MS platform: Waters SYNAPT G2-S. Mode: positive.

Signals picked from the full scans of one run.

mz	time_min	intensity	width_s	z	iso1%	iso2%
279.872	1.09	9.7e1	2	-	-	-
195.921	1.09	2.7e2	1	-	-	-
308.909	1.09	1.9e2	2	-	-	-
142.085	1.09	1.0e2	4	-	-	-
142.975	1.09	8.3e1	3	-	-	-
188.877	1.09	7.8e1	5	-	-	-
85.972	1.10	2.7e2	5	-	-	-
365.084	1.10	1.2e2	4	-	-	-
120.953	1.10	3.5e2	6	-	-	-
158.946	1.10	1.7e2	3	-	-	-
216.885	1.10	1.5e2	3	-	-	-
170.912	1.10	1.3e2	5	-	-	-
126.998	1.10	3.7e2	9	-	-	-
194.935	1.10	2.2e2	2	-	-	-
210.932	1.10	2.2e2	6	-	-	-
283.015	1.10	1.0e2	4	-	-	-
215.015	1.11	2.0e2	4	-	-	-
158.961	1.11	1.7e2	3	-	-	-
247.880	1.11	1.5e2	5	-	-	-
201.956	1.11	1.4e2	5	-	-	-
382.081	1.11	1.1e2	5	-	-	-
176.090	1.11	1.1e2	4	-	-	-
98.961	1.11	1.0e2	5	-	-	-
166.957	1.12	2.9e2	1	-	-	-
272.856	1.12	1.3e2	3	-	-	-
181.978	1.12	1.2e2	4	-	-	-
183.967	1.12	7.1e1	4	-	-	-
322.853	1.12	5.8e1	4	-	-	-
161.979	1.12	5.7e2	12	-	-	-
244.153	1.13	4.3e2	3	-	-	-
664.110	1.13	3.7e2	3	-	-	-
361.071	1.13	3.2e2	2	-	-	-
377.045	1.13	2.7e2	2	-	-	-
231.908	1.13	2.6e2	2	-	-	-
447.095	1.13	2.2e2	3	-	-	-
143.969	1.13	2.0e2	7	-	-	-
97.028	1.13	1.3e2	6	-	-	-
292.932	1.13	1.2e2	4	-	-	-
177.126	1.13	1.0e2	5	-	-	-
282.118	1.14	7.2e2	2	-	-	-
150.077	1.14	5.4e2	3	-	-	-
234.905	1.14	5.2e2	14	-	-	-
348.067	1.14	5.0e2	3	-	-	-
261.057	1.14	4.8e2	3	-	-	-
218.928	1.14	4.3e2	3	-	-	-
161.968	1.14	2.9e2	3	-	-	-
136.062	1.14	2.4e2	3	-	-	-
84.081	1.14	2.2e2	5	-	-	-
130.050	1.14	8.8e1	5	-	-	-
71.929	1.14	7.2e1	5	-	-	-
299.278	1.15	4.4e2	5	-	-	-
431.125	1.15	2.7e2	3	-	-	-
542.064	1.15	2.1e2	4	-	-	-
319.097	1.15	2.1e2	1	-	-	-
428.033	1.15	1.8e2	3	-	-	-
329.830	1.15	1.1e2	3	-	-	-
170.095	1.15	6.6e1	3	-	-	-
123.056	1.15	3.9e2	3	-	-	-
72.937	1.15	2.2e2	2	-	-	-
290.157	1.15	1.8e2	4	-	-	-
252.879	1.15	1.4e2	2	-	-	-
180.900	1.15	1.1e2	4	-	-	-
172.974	1.16	3.0e2	4	-	-	-
664.119	1.16	2.1e2	3	-	-	-
665.113	1.16	1.4e2	3	-	-	-
220.870	1.16	1.0e2	5	-	-	-
198.148	1.17	1.9e2	2	-	-	-
110.008	1.17	1.7e2	9	-	-	-
343.303	1.17	9.2e1	4	-	-	-
256.887	1.17	3.0e2	4	-	-	-
130.966	1.17	2.5e2	5	-	-	-
237.861	1.17	1.2e2	4	-	-	-
210.928	1.17	1.0e2	6	-	-	-
128.987	1.18	9.2e1	4	-	-	-
140.952	1.18	9.1e1	2	-	-	-
152.069	1.19	3.6e2	3	-	-	-
247.037	1.19	3.1e2	5	-	-	-
84.959	1.19	2.9e2	7	-	-	-
178.122	1.19	1.5e2	3	-	-	-
293.849	1.19	1.3e2	4	-	-	-
199.180	1.19	1.3e2	11	-	-	-
126.971	1.19	1.1e2	4	-	-	-
327.846	1.19	1.1e2	4	-	-	-
90.903	1.19	1.0e2	9	-	-	-
229.153	1.20	3.2e2	6	-	-	-
134.060	1.20	2.9e2	2	-	-	-
194.932	1.20	2.6e2	5	-	-	-
177.946	1.20	2.5e2	4	-	-	-
229.030	1.20	1.2e2	7	-	-	-
236.938	1.20	1.0e2	6	-	-	-
168.977	1.20	6.8e1	6	-	-	-
250.878	1.21	5.9e2	25	-	-	-
201.887	1.21	2.9e2	3	-	-	-
190.932	1.21	2.9e2	5	-	-	-
197.924	1.21	1.6e2	4	-	-	-
231.910	1.21	1.4e2	5	-	-	-
215.929	1.21	1.4e2	8	-	-	-
128.950	1.21	1.1e2	10	-	-	-
194.927	1.21	9.4e1	2	-	-	-
166.069	1.21	1.7e2	3	-	-	-
386.800	1.21	1.2e2	4	-	-	-
115.964	1.21	1.2e2	4	-	-	-
151.896	1.21	7.4e1	3	-	-	-
160.107	1.22	9.1e2	2	-	-	-
288.142	1.22	3.4e2	3	-	-	-
167.916	1.22	1.8e2	4	-	-	-
138.971	1.22	1.1e2	4	-	-	-
288.818	1.22	1.0e2	8	-	-	-
197.900	1.23	5.2e2	10	-	-	-
118.920	1.23	3.7e2	2	-	-	-
230.137	1.23	3.2e2	3	-	-	-
210.933	1.23	2.3e2	2	-	-	-
192.932	1.23	1.6e2	4	-	-	-
217.859	1.23	1.5e2	6	-	-	-
365.077	1.23	1.5e2	5	-	-	-
163.977	1.23	1.4e2	6	-	-	-
177.127	1.23	1.3e2	3	-	-	-
100.956	1.23	1.2e2	3	-	-	-
114.955	1.23	1.1e2	6	-	-	-
158.948	1.24	2.1e2	12	-	-	-
187.125	1.24	1.7e2	4	-	-	-
270.898	1.24	1.7e2	2	-	-	-
184.975	1.24	1.3e2	8	-	-	-
332.884	1.24	1.1e2	3	-	-	-
71.929	1.24	9.1e1	3	-	-	-
271.823	1.24	5.3e1	5	-	-	-
275.877	1.25	1.5e2	4	-	-	-
253.857	1.25	1.4e2	4	-	-	-
130.050	1.25	8.8e1	3	-	-	-
331.817	1.25	6.0e1	3	-	-	-
169.905	1.25	6.1e2	13	-	-	-
195.930	1.25	3.5e2	3	-	-	-
365.107	1.25	2.4e2	3	-	-	-
192.940	1.25	8.1e1	4	-	-	-
101.949	1.26	5.0e2	11	-	-	-
173.139	1.26	2.9e2	3	-	-	-
89.939	1.26	2.8e2	13	-	-	-
247.885	1.26	1.9e2	5	-	-	-
277.031	1.26	1.4e2	3	-	-	-
327.851	1.26	1.3e2	9	-	-	-
332.132	1.27	6.0e2	3	-	-	-
166.958	1.27	2.8e2	7	-	-	-
84.960	1.27	2.0e2	5	-	-	-
156.960	1.27	1.9e2	9	-	-	-
345.320	1.28	7.4e2	3	1	26	-
175.919	1.28	5.9e2	7	-	-	-
161.970	1.28	3.1e2	4	-	-	-
167.911	1.28	1.3e2	3	-	-	-
301.294	1.29	1.1e3	4	1	22	-
218.866	1.29	1.4e2	9	-	-	-
261.091	1.29	9.6e1	6	-	-	-
365.081	1.30	6.8e2	5	-	-	-
349.108	1.30	5.2e2	8	1	28	-
365.103	1.30	4.0e2	11	-	-	-
256.126	1.30	3.5e2	5	-	-	-
172.095	1.30	3.1e2	5	-	-	-
230.102	1.30	2.3e2	3	-	-	-
253.924	1.30	2.0e2	10	-	-	-
149.022	1.30	1.9e2	14	-	-	-
285.906	1.30	1.7e2	5	-	-	-
126.970	1.30	1.3e2	9	-	-	-
229.032	1.30	1.0e2	4	-	-	-
98.984	1.31	6.5e2	3	-	-	-
181.989	1.31	3.9e2	9	-	-	-
299.930	1.31	3.8e2	10	-	-	-
258.109	1.31	2.9e2	4	-	-	-
155.949	1.31	2.7e2	14	-	-	-
140.962	1.31	1.3e2	4	-	-	-
83.966	1.31	8.2e1	5	-	-	-
290.157	1.32	6.0e2	5	-	-	-
242.982	1.32	3.8e2	9	-	-	-
312.978	1.32	3.3e2	8	-	-	-
186.991	1.32	2.8e2	6	-	-	-
423.005	1.32	2.6e2	4	-	-	-
138.963	1.32	2.6e2	13	-	-	-
366.910	1.32	2.0e2	9	-	-	-
337.875	1.32	1.8e2	8	-	-	-
179.989	1.32	1.1e2	4	-	-	-
246.953	1.32	1.1e2	6	-	-	-
219.964	1.32	1.0e2	5	-	-	-
253.917	1.32	9.3e1	6	-	-	-
393.980	1.34	7.1e2	8	-	-	-
173.960	1.34	6.2e2	5	-	-	-
242.980	1.34	5.2e2	12	-	-	-
156.958	1.34	4.2e2	6	-	-	-
344.926	1.34	3.9e2	9	-	-	-
101.976	1.34	3.2e2	10	-	-	-
438.979	1.34	2.7e2	4	-	-	-
229.152	1.34	2.6e2	9	-	-	-
191.940	1.34	2.6e2	11	-	-	-
480.845	1.34	1.8e2	4	-	-	-
264.962	1.34	1.6e2	5	-	-	-
82.014	1.34	1.4e2	5	-	-	-
209.934	1.34	1.3e2	14	-	-	-
230.989	1.34	1.2e2	10	-	-	-
230.979	1.35	4.6e2	8	-	-	-
131.949	1.35	3.2e2	10	-	-	-
191.934	1.35	2.7e2	23	-	-	-
186.989	1.35	2.5e2	7	-	-	-
171.148	1.35	2.4e2	15	-	-	-
197.983	1.35	2.4e2	5	-	-	-
426.922	1.35	2.2e2	8	-	-	-
129.969	1.35	1.8e2	11	-	-	-
124.990	1.35	1.7e2	7	-	-	-
398.847	1.35	1.5e2	9	-	-	-
220.873	1.35	1.4e2	9	-	-	-
312.969	1.35	1.4e2	8	-	-	-
287.978	1.36	4.2e2	9	-	-	-
145.965	1.36	4.0e2	9	-	-	-
184.072	1.36	2.3e2	13	-	-	-
216.886	1.36	2.0e2	7	-	-	-
335.974	1.36	1.6e2	7	-	-	-
195.924	1.36	1.5e2	10	-	-	-
236.995	1.36	1.4e2	6	-	-	-
448.902	1.36	1.1e2	8	-	-	-
304.173	1.36	8.7e1	5	-	-	-
344.089	1.37	6.2e2	4	-	-	-
241.153	1.37	4.7e2	24	-	-	-
312.128	1.37	3.4e2	5	-	-	-
350.926	1.37	2.6e2	7	-	-	-
263.954	1.37	2.1e2	11	-	-	-
270.133	1.37	1.6e2	3	-	-	-
187.126	1.37	1.3e2	5	-	-	-
114.947	1.37	1.2e2	13	-	-	-
496.819	1.37	7.2e1	7	-	-	-
199.960	1.38	2.8e2	12	-	-	-
272.846	1.38	1.3e2	8	-	-	-
95.973	1.38	1.2e2	6	-	-	-
163.977	1.38	1.1e2	6	-	-	-
366.106	1.38	1.1e2	6	-	-	-
345.817	1.38	9.6e1	8	-	-	-
178.121	1.38	9.2e1	8	-	-	-
328.948	1.41	7.7e2	7	-	-	-
177.956	1.41	3.4e2	15	-	-	-
147.044	1.41	3.2e2	6	-	-	-
261.091	1.41	2.7e2	7	-	-	-
241.881	1.41	2.5e2	12	-	-	-
275.878	1.41	2.1e2	15	-	-	-
163.966	1.41	1.7e2	8	-	-	-
258.896	1.41	1.7e2	11	-	-	-
223.904	1.41	1.5e2	15	-	-	-
413.262	1.41	1.4e2	9	-	-	-
176.090	1.41	1.3e2	10	-	-	-
186.111	1.42	4.2e2	7	-	-	-
136.075	1.42	4.1e2	6	-	-	-
123.043	1.42	3.8e2	5	-	-	-
211.180	1.42	3.5e2	6	-	-	-
140.107	1.42	2.7e2	6	-	-	-
156.076	1.42	2.6e2	6	-	-	-
227.209	1.42	2.4e2	4	-	-	-
261.093	1.42	2.3e2	8	-	-	-
119.049	1.42	2.0e2	5	-	-	-
140.960	1.42	1.8e2	9	-	-	-
250.868	1.42	1.5e2	6	-	-	-
183.969	1.42	1.3e2	14	-	-	-
118.920	1.44	3.9e2	10	-	-	-
165.053	1.44	3.1e2	7	-	-	-
210.930	1.44	2.9e2	9	-	-	-
134.124	1.44	2.5e2	5	-	-	-
182.081	1.44	2.0e2	5	-	-	-
249.875	1.44	1.7e2	7	-	-	-
244.152	1.45	7.3e2	4	1	28	-
166.071	1.45	2.4e2	7	-	-	-
293.852	1.45	2.2e2	10	-	-	-
197.985	1.45	1.4e2	9	-	-	-
214.106	1.45	1.2e2	4	-	-	-
252.825	1.45	1.1e2	7	-	-	-
168.950	1.45	9.8e1	7	-	-	-
152.902	1.46	3.4e2	13	-	-	-
275.900	1.46	8.0e1	6	-	-	-
279.869	1.46	7.9e1	7	-	-	-
115.963	1.48	2.5e2	11	-	-	-
241.885	1.48	2.0e2	9	-	-	-
99.969	1.48	1.3e2	4	-	-	-
429.109	1.48	7.4e1	8	-	-	-
328.956	1.49	1.9e2	6	-	-	-
192.933	1.49	1.7e2	12	-	-	-
174.965	1.49	9.0e1	3	-	-	-
402.776	1.49	7.0e1	8	-	-	-
194.117	1.50	2.6e2	8	-	-	-
220.883	1.50	1.9e2	2	-	-	-
145.963	1.50	1.2e2	7	-	-	-
154.966	1.50	1.0e2	11	-	-	-
179.989	1.50	9.1e1	5	-	-	-
121.064	1.51	1.1e3	5	-	-	-
93.069	1.51	2.2e2	4	-	-	-
131.930	1.51	2.2e2	4	-	-	-
100.932	1.51	1.0e2	8	-	-	-
91.053	1.52	1.3e2	8	-	-	-
211.941	1.52	7.5e1	5	-	-	-
175.085	1.53	3.2e2	3	-	-	-
247.881	1.53	2.5e2	7	-	-	-
103.054	1.53	2.5e2	4	-	-	-
270.939	1.53	1.8e2	10	-	-	-
182.960	1.53	1.5e2	7	-	-	-
208.944	1.53	1.2e2	17	-	-	-
258.897	1.54	2.0e2	5	-	-	-
101.023	1.54	1.0e2	3	-	-	-
156.980	1.55	5.9e2	4	-	-	-
138.969	1.55	2.7e2	6	-	-	-
187.125	1.55	1.5e2	7	-	-	-
252.917	1.55	1.2e2	2	-	-	-
111.967	1.55	1.0e2	8	-	-	-
149.906	1.55	8.7e1	6	-	-	-
158.060	1.55	8.6e1	3	-	-	-
167.915	1.56	3.1e2	4	-	-	-
110.975	1.56	2.2e2	4	-	-	-
236.854	1.56	1.9e2	19	-	-	-
241.884	1.56	1.6e2	5	-	-	-
288.814	1.56	1.3e2	3	-	-	-
98.972	1.56	1.2e2	6	-	-	-
95.973	1.56	8.7e1	4	-	-	-
307.078	1.57	4.7e2	5	1	21	-
175.921	1.57	4.1e2	8	-	-	-
156.960	1.57	3.2e2	17	-	-	-
213.886	1.57	2.6e2	4	-	-	-
149.022	1.57	2.5e2	5	-	-	-
381.045	1.57	2.4e2	6	-	-	-
195.930	1.57	2.1e2	5	-	-	-
186.989	1.57	1.3e2	9	-	-	-
219.929	1.57	9.9e1	5	-	-	-
355.073	1.58	1.8e2	3	-	-	-
479.014	1.58	1.3e2	5	-	-	-
114.965	1.58	1.3e2	11	-	-	-
220.927	1.58	1.2e2	6	-	-	-
110.008	1.58	1.2e2	5	-	-	-
365.082	1.59	9.5e2	6	1	29	-
291.102	1.59	5.5e2	5	-	-	-
339.153	1.59	5.4e2	8	-	-	-
463.041	1.59	4.3e2	5	-	-	-
307.081	1.59	4.1e2	9	-	-	-
322.126	1.59	3.0e2	6	-	-	-
261.006	1.59	1.2e2	11	-	-	-
174.148	1.59	8.9e1	6	-	-	-
183.040	1.60	4.6e2	5	-	-	-
158.960	1.60	3.2e2	5	-	-	-
160.075	1.60	2.7e2	4	-	-	-
177.101	1.60	1.9e2	7	-	-	-
287.991	1.60	1.1e2	3	-	-	-
411.079	1.60	1.0e2	4	-	-	-
340.156	1.61	2.3e2	6	-	-	-
99.969	1.61	2.1e2	5	-	-	-
184.072	1.61	1.7e2	4	-	-	-
199.959	1.61	1.4e2	14	-	-	-
89.939	1.62	6.5e2	9	-	-	-
228.205	1.62	3.1e2	4	-	-	-
270.889	1.62	2.8e2	10	-	-	-
208.941	1.62	2.2e2	10	-	-	-
139.987	1.64	2.6e2	4	-	-	-
145.929	1.64	2.3e2	7	-	-	-
328.950	1.64	1.8e2	10	-	-	-
117.934	1.65	2.8e2	8	-	-	-
220.872	1.65	1.7e2	10	-	-	-
141.983	1.65	1.0e2	13	-	-	-
193.918	1.66	2.4e2	4	-	-	-
181.987	1.66	1.9e2	9	-	-	-
97.028	1.66	1.6e2	15	-	-	-
234.861	1.66	1.4e2	4	-	-	-
236.937	1.67	2.6e2	7	-	-	-
229.152	1.67	2.2e2	13	-	-	-
247.890	1.67	1.8e2	4	-	-	-
100.931	1.67	1.4e2	3	-	-	-
130.049	1.67	1.2e2	4	-	-	-
305.051	1.68	1.8e2	2	-	-	-
275.888	1.68	1.5e2	5	-	-	-
234.905	1.69	3.0e2	6	-	-	-
149.023	1.69	2.6e2	4	-	-	-
161.970	1.69	2.1e2	14	-	-	-
142.049	1.69	1.9e2	5	-	-	-
197.926	1.69	1.6e2	6	-	-	-
250.895	1.69	1.4e2	5	-	-	-
328.957	1.69	1.2e2	6	-	-	-
126.969	1.69	1.2e2	4	-	-	-
295.076	1.70	6.2e2	5	-	-	-
321.025	1.70	2.4e2	6	-	-	-
195.920	1.70	1.7e2	6	-	-	-
104.008	1.70	1.5e2	12	-	-	-
197.923	1.70	1.4e2	6	-	-	-
116.975	1.70	1.2e2	9	-	-	-
131.950	1.70	1.0e2	4	-	-	-
302.004	1.70	1.0e2	4	-	-	-
321.020	1.71	1.1e2	3	-	-	-
202.957	1.71	9.9e1	6	-	-	-
271.892	1.71	7.0e1	7	-	-	-
305.057	1.72	4.4e2	5	-	-	-
403.022	1.72	3.0e2	4	-	-	-
236.846	1.72	1.9e2	8	-	-	-
303.013	1.72	1.5e2	4	-	-	-
98.969	1.72	8.6e1	13	-	-	-
275.875	1.72	8.4e1	3	-	-	-
241.152	1.73	2.8e2	3	-	-	-
170.913	1.73	2.6e2	4	-	-	-
293.849	1.73	2.2e2	8	-	-	-
280.136	1.73	1.9e2	4	-	-	-
182.959	1.73	9.8e1	7	-	-	-
191.932	1.74	2.2e2	16	-	-	-
177.125	1.74	1.3e2	5	-	-	-
153.030	1.74	1.3e2	5	-	-	-
247.885	1.74	9.0e1	3	-	-	-
134.893	1.74	7.8e1	6	-	-	-
